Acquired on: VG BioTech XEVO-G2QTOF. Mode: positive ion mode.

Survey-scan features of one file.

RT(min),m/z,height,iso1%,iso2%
0.76,130.086,8.1e2,-,-
0.77,133.096,1.1e3,11,-
0.77,147.112,8.9e2,-,-
0.77,116.070,2.4e3,-,-
0.77,115.085,7.4e2,-,-
0.77,201.072,6.9e2,-,-
0.78,111.011,8.2e2,-,-
0.78,320.866,3.9e3,22,-
0.78,236.906,1.1e3,-,-
0.78,406.953,9.8e2,-,-
0.78,336.843,1.9e3,-,-
0.79,406.947,1.0e3,-,-
0.79,322.864,1.7e3,10,-
0.79,338.844,6.8e2,-,-
0.79,488.786,1.1e3,-,-
0.79,209.009,2.3e3,-,-
0.80,189.161,7.5e2,-,-
0.80,376.930,1.6e3,-,-
0.80,628.813,8.9e2,-,-
0.81,223.025,1.1e3,-,-
0.81,292.970,9.9e2,-,-
0.81,294.842,1.0e3,-,-
0.81,628.689,8.7e2,-,-
0.82,208.884,5.2e3,5,-
0.82,626.689,1.5e3,-,-
0.82,546.726,1.3e3,-,-
0.82,962.539,8.5e2,45,92
0.82,290.847,2.0e4,-,-
0.82,542.729,8.6e3,7,53
0.82,458.768,7.1e3,7,50
0.82,546.720,1.1e3,-,-
0.82,796.610,8.3e2,-,-
0.82,712.653,8.0e2,-,-
0.82,206.886,2.0e4,-,-
0.82,122.924,1.2e4,-,-
0.82,374.807,1.5e3,-,-
0.82,710.652,1.3e3,-,-
0.82,1046.499,6.6e2,-,-
0.82,292.845,6.6e3,-,-
0.82,124.922,2.1e3,-,-
0.82,189.159,1.2e3,-,-
0.82,878.571,9.6e2,-,-
0.82,794.610,1.1e3,-,-
0.82,291.848,1.0e3,-,-
0.82,712.644,1.0e3,-,-
0.82,880.566,8.7e2,-,-
0.83,670.834,2.0e3,16,51
0.83,502.912,1.6e3,-,-
0.83,231.988,7.7e2,-,-
0.83,586.874,2.3e3,15,46
0.83,420.950,1.5e3,9,-
0.83,418.952,5.2e3,-,-
0.83,334.992,4.6e3,9,25
0.83,601.765,7.8e2,13,70
0.83,319.874,1.1e3,-,-
0.83,672.836,7.8e2,-,-
0.84,251.031,2.0e4,11,15
0.84,265.923,1.3e3,-,-
0.84,349.883,1.2e3,-,-
0.84,235.912,6.7e2,-,-
0.84,292.933,1.4e3,-,-
0.84,463.095,1.2e3,-,-
0.84,181.961,4.1e3,5,-
0.84,547.056,7.4e2,-,-
0.84,421.042,9.9e2,-,-
0.84,151.951,9.8e2,-,-
0.84,394.027,1.2e3,-,-
0.84,306.948,1.1e3,-,-
0.84,390.911,8.3e2,-,-
0.85,208.972,4.7e3,7,-
0.85,183.959,7.8e2,-,-
0.85,247.912,6.6e2,-,-
0.85,392.996,8.6e2,-,-
0.85,213.075,1.3e4,9,10
0.85,222.988,8.8e3,8,15
0.85,212.851,3.1e3,-,-
0.85,196.048,2.8e3,-,-
0.85,435.055,1.5e3,-,-
0.85,365.987,8.7e2,-,-
0.85,214.850,8.4e2,-,-
0.85,324.963,8.1e2,-,-
0.85,407.011,7.7e2,-,-
0.86,349.231,1.3e3,-,-
0.86,158.092,1.9e3,-,-
0.86,157.108,8.0e2,-,-
0.86,175.119,6.3e4,10,1
0.86,222.029,1.5e3,-,-
0.86,296.066,1.4e3,12,-
0.86,116.069,9.6e2,-,-
0.86,243.182,7.1e2,-,-
0.87,104.106,7.5e3,7,-
0.87,130.049,1.5e4,8,2
0.87,147.076,8.3e3,7,-
0.87,185.032,4.8e3,-,-
0.87,174.895,1.7e3,-,-
0.87,349.007,1.2e3,-,-
0.87,167.021,8.2e2,-,-
0.87,133.059,6.6e2,-,-
0.87,184.073,1.8e3,-,-
0.87,258.110,1.7e3,9,-
0.88,139.915,9.2e2,-,-
0.88,240.867,8.5e2,-,-
0.88,139.913,7.9e2,-,-
0.88,310.828,7.2e2,-,-
0.88,189.133,6.6e2,-,-
0.89,148.060,2.0e3,10,-
0.89,214.059,9.1e2,-,-
0.90,133.060,7.5e2,-,-
0.90,252.973,1.1e3,-,-
0.90,258.112,7.5e2,-,-
0.90,159.076,1.2e3,-,-
0.94,271.976,1.8e3,-,-
0.94,265.112,1.3e3,-,-
0.94,234.020,2.0e4,9,14
0.94,467.030,8.5e2,-,-
0.94,565.000,6.6e2,-,-
0.94,342.133,2.2e3,-,-
0.94,429.075,4.6e3,15,23
0.94,343.118,1.1e3,-,-
0.94,370.173,8.9e2,-,-
0.95,624.131,1.4e3,14,33
0.95,819.181,7.9e2,-,-
0.95,196.063,5.4e4,9,-
0.95,586.175,7.6e2,-,-
0.95,391.120,1.7e4,17,14
0.96,198.060,3.4e3,8,-
0.96,203.151,7.8e2,-,-
0.96,311.127,1.1e4,16,-
0.96,553.155,1.8e3,33,-
0.96,312.129,1.7e3,-,-
0.96,177.039,9.8e2,17,-
0.97,116.070,9.3e3,8,-
0.97,141.018,9.4e2,-,-
0.97,313.129,8.8e2,-,-
0.97,198.040,7.9e2,-,-
0.97,671.064,7.5e2,-,-
0.97,256.080,6.9e2,-,-
0.97,553.150,1.9e3,32,20
0.97,359.102,1.7e3,-,-
0.97,263.088,1.2e3,-,-
0.97,360.095,1.2e3,-,-
0.97,250.015,7.8e2,-,-
0.97,344.082,1.3e3,13,-
0.97,182.030,1.2e3,-,-
0.97,633.111,8.6e2,23,-
0.97,553.115,7.6e2,-,-
0.97,664.113,6.9e2,-,-
0.97,407.114,1.5e3,15,19
0.98,358.098,8.3e3,-,-
0.98,212.058,2.8e3,-,-
0.98,553.154,1.4e3,-,-
0.98,382.037,8.8e2,-,-
0.98,197.048,8.2e2,-,-
0.98,396.054,3.9e3,16,-
0.98,381.078,2.5e3,21,7
0.98,612.165,8.8e2,-,-
0.98,476.010,1.9e3,-,-
0.98,302.131,7.2e2,-,-
0.98,302.134,8.8e2,-,-
0.99,198.043,1.0e3,-,-
0.99,513.965,8.1e2,-,-
0.99,332.133,1.0e3,21,-
0.99,196.045,3.9e3,-,-
0.99,313.140,7.7e2,-,-
1.01,179.051,6.8e2,-,-
1.01,309.089,7.4e2,-,-
1.02,503.144,7.8e2,-,-
1.02,263.016,8.5e2,-,-
1.03,118.086,1.2e3,10,-
1.03,346.047,7.8e2,18,-
1.06,179.049,1.1e3,-,-
1.06,308.091,6.9e3,-,-
1.09,309.095,1.1e3,-,-
1.14,179.047,7.0e2,9,9
1.16,263.088,8.0e2,-,-
1.19,141.959,6.9e2,-,-
1.22,175.024,7.6e2,-,-
1.23,309.093,8.0e2,-,-
1.31,118.086,1.3e3,15,-
1.32,212.059,2.2e3,11,3
1.32,196.062,7.3e2,11,-
1.35,196.066,7.4e2,-,-
1.38,182.030,1.4e3,8,10
1.39,344.082,1.0e3,17,-
1.39,302.134,1.5e3,-,-
1.44,310.089,7.6e2,-,-
1.46,150.057,6.7e2,-,-
1.46,169.035,1.5e3,-,-
1.54,179.048,3.1e3,8,-
1.54,233.059,1.3e3,-,-
1.55,309.093,3.4e3,-,-
1.55,310.088,1.6e3,-,-
1.55,162.021,9.6e2,-,-
1.55,308.090,2.2e4,-,-
1.59,158.961,1.0e3,-,-
1.62,179.045,6.7e2,-,-
1.66,196.047,6.8e2,-,-
1.66,141.958,1.0e3,-,-
1.73,411.009,1.0e3,24,-
1.73,664.117,6.6e2,-,-
1.74,132.048,9.5e2,-,-
1.74,396.054,1.2e3,20,-
1.74,196.046,1.7e4,10,11
1.74,358.098,1.1e4,17,15
1.74,128.053,9.0e2,-,-
1.74,325.077,7.3e2,-,-
1.74,146.063,1.6e3,-,-
1.74,795.145,1.3e3,-,-
1.75,360.093,1.2e3,-,-
1.76,332.133,2.8e3,22,-
1.76,198.041,8.5e2,-,-
1.79,136.074,7.2e2,-,-
1.80,130.049,1.1e3,-,-
1.81,241.154,8.1e2,-,-
1.81,136.076,1.7e3,-,-
1.82,165.055,3.6e3,10,-
1.82,182.081,7.5e3,14,-
1.82,332.134,1.5e3,-,-
1.83,127.039,1.0e3,-,-
1.83,145.049,1.4e3,-,-
1.83,471.113,6.6e2,-,-
1.83,163.060,8.2e2,-,-
1.84,470.106,1.3e3,-,-
1.84,470.109,1.6e3,-,-
1.84,247.058,7.5e2,-,-
1.87,121.064,1.8e3,10,-
1.90,133.105,1.1e3,12,-
1.93,160.079,7.6e2,-,-
1.93,210.062,1.5e3,-,-
1.93,372.114,1.3e3,-,-
1.97,132.102,1.5e4,9,1
2.03,180.088,2.2e3,-,-
2.05,254.162,1.0e3,-,-
2.08,124.039,7.6e2,12,-
2.08,203.082,6.7e2,12,-
2.09,291.084,9.0e2,20,16
2.10,306.101,2.7e3,-,-
2.12,146.060,8.4e2,15,-
2.18,286.140,1.2e3,-,-
2.20,209.045,1.0e3,-,-
2.20,226.071,3.1e3,10,-
2.21,180.066,8.5e2,-,-
2.21,210.076,2.5e3,-,-
2.22,164.071,9.0e2,15,-
2.24,146.063,1.9e3,-,-
2.27,138.055,1.1e3,-,-
2.28,291.083,7.8e2,-,-
2.30,291.087,9.0e2,-,-
2.32,186.955,6.7e2,-,-
2.35,167.090,4.0e3,12,-
2.35,131.049,1.5e3,11,-
2.35,454.170,1.1e3,-,-
2.35,120.081,1.8e4,11,-
2.35,149.060,1.3e3,20,-
2.35,166.087,3.1e4,-,-
2.36,485.213,2.4e3,-,-
2.39,240.051,6.4e3,11,-
2.39,384.115,1.0e3,-,-
2.41,365.193,9.8e2,-,-
2.41,158.081,3.2e3,-,-
2.43,358.091,1.6e3,-,-
2.45,365.196,7.8e2,-,-
2.46,231.051,1.4e3,-,-
2.46,312.129,9.9e2,-,-
2.46,127.039,1.2e3,-,-
2.47,333.059,1.4e3,-,-
2.49,220.119,2.9e3,13,-
2.49,206.045,1.1e3,-,-
2.55,192.142,1.5e3,-,-
2.60,188.111,9.9e2,19,-
2.61,400.146,6.8e2,-,-
2.61,238.094,1.1e3,-,-
2.67,186.956,7.3e2,-,-
2.83,205.098,5.3e3,-,-
2.83,188.071,1.3e4,14,-
2.83,146.060,7.2e2,14,-
2.84,206.102,8.4e2,-,-
2.86,180.051,6.9e3,12,-
2.86,342.104,5.3e3,17,-
2.86,395.015,9.4e2,33,-
2.86,162.041,3.4e3,-,-
2.86,324.094,2.6e3,-,-
2.86,132.048,2.4e3,-,-
2.86,114.037,1.0e3,-,-
2.86,343.105,9.9e2,-,-
2.86,374.073,7.2e2,-,-
2.86,536.128,1.2e3,-,-
2.87,181.052,8.4e2,-,-
2.87,395.017,7.3e2,-,-
2.87,182.048,7.4e2,-,-
3.00,186.956,6.9e2,-,-
3.02,425.085,1.0e3,-,-
3.02,225.076,2.6e3,-,-
3.03,440.039,7.1e2,26,-
3.03,208.069,8.7e2,19,-
3.03,184.115,7.2e2,-,-
3.03,425.085,6.9e2,-,-
3.04,414.162,3.4e3,22,-
3.04,253.111,8.5e2,-,-
3.04,254.108,7.2e2,-,-
3.04,202.127,3.7e3,-,-
3.04,252.109,6.4e3,-,-
3.05,415.167,8.3e2,-,-
3.07,369.112,2.5e3,22,-
3.07,207.063,9.0e3,13,-
3.07,130.065,2.4e3,10,-
3.18,207.064,1.2e3,-,-
3.19,111.020,7.6e2,-,-
3.19,353.136,9.9e2,-,-
3.25,353.132,7.5e2,33,-
3.25,595.167,2.4e3,32,14
3.26,433.114,2.1e3,-,-
3.26,741.226,6.5e3,40,12
3.26,207.066,2.1e3,18,-
3.27,353.136,2.0e3,-,-
3.29,374.116,7.1e2,-,-
3.30,174.114,6.6e2,-,-
3.30,381.226,6.6e2,-,-
3.31,374.126,7.9e2,-,-
3.31,186.957,8.0e2,-,-
3.37,207.066,1.9e4,15,-
3.37,425.085,1.9e3,-,-
3.37,175.040,1.0e3,-,-
3.37,225.077,6.9e3,14,-
3.37,224.069,1.1e3,-,-
3.37,440.041,1.0e3,-,-
3.38,386.122,7.4e2,-,-
3.40,538.195,9.2e2,-,-
3.42,189.128,7.7e2,-,-
3.42,194.068,7.3e2,23,-
3.43,225.150,7.2e2,-,-
3.43,207.139,1.4e3,-,-
3.44,189.129,8.3e2,-,-
3.44,193.127,2.0e3,16,10
3.45,209.155,1.4e3,-,-
3.47,225.077,1.5e3,-,-
3.49,400.120,6.7e2,-,-
3.50,237.070,4.5e3,17,7
3.50,160.076,3.2e3,16,-
3.50,399.122,3.2e3,-,-
3.51,400.127,8.4e2,-,-
3.53,233.084,1.0e3,-,-
3.53,354.128,7.0e2,-,-
3.54,354.118,9.9e2,-,-
3.54,191.141,7.7e2,-,-
3.55,233.086,1.1e3,-,-
3.55,432.260,1.1e3,27,-
3.55,189.128,1.2e3,-,-
3.55,387.204,7.0e2,-,-
3.55,209.154,1.8e3,-,-
3.55,225.150,8.1e2,-,-
3.56,207.139,6.5e3,20,-
3.56,191.144,1.1e3,-,-
3.56,425.159,9.0e2,-,-
3.57,425.154,9.7e2,-,-
3.63,207.066,2.1e3,9,-
3.64,354.118,1.6e3,22,-
3.64,186.957,7.4e2,-,-
3.65,160.076,2.2e3,15,-
3.65,353.173,1.0e3,-,-
3.68,235.181,4.9e4,-,-
3.68,209.154,1.5e3,-,-
3.68,325.053,7.4e2,-,-
3.68,433.113,1.8e3,-,-
3.68,596.170,2.1e3,28,7
3.68,236.184,9.0e3,9,-
3.69,595.166,6.0e3,-,-
3.70,172.097,3.0e3,11,-
3.71,596.173,1.3e3,-,-
3.71,218.103,1.0e3,-,-
3.75,443.301,7.6e2,-,-
3.76,443.298,1.1e3,33,-
3.76,127.039,6.9e2,-,-
3.85,207.139,1.6e3,20,-
3.85,799.342,1.1e3,50,-
3.87,310.142,8.7e2,-,-
3.97,433.114,8.7e3,-,-
3.97,579.172,9.8e3,34,9
3.97,434.118,2.2e3,-,-
3.99,208.143,7.4e2,-,-
4.00,183.138,6.8e2,-,-
4.00,207.139,4.2e3,-,-
4.00,225.149,2.4e3,16,-
4.00,440.112,6.6e2,-,-
4.00,189.128,8.3e2,-,-
4.01,160.076,1.6e3,-,-
4.01,165.128,1.5e3,15,-
4.01,399.123,1.2e3,23,-
4.01,183.138,7.6e2,-,-
4.01,580.181,7.6e2,-,-
4.02,237.070,1.8e3,16,-
4.16,186.957,9.3e2,-,-
4.19,111.020,7.8e2,-,-
4.19,186.959,6.7e2,-,-
4.20,110.020,7.4e2,-,-
4.24,323.077,1.8e3,-,-
4.24,341.086,2.4e3,-,-
4.24,358.114,1.2e3,-,-
4.25,517.135,1.1e3,-,-
4.25,698.187,8.5e2,-,-
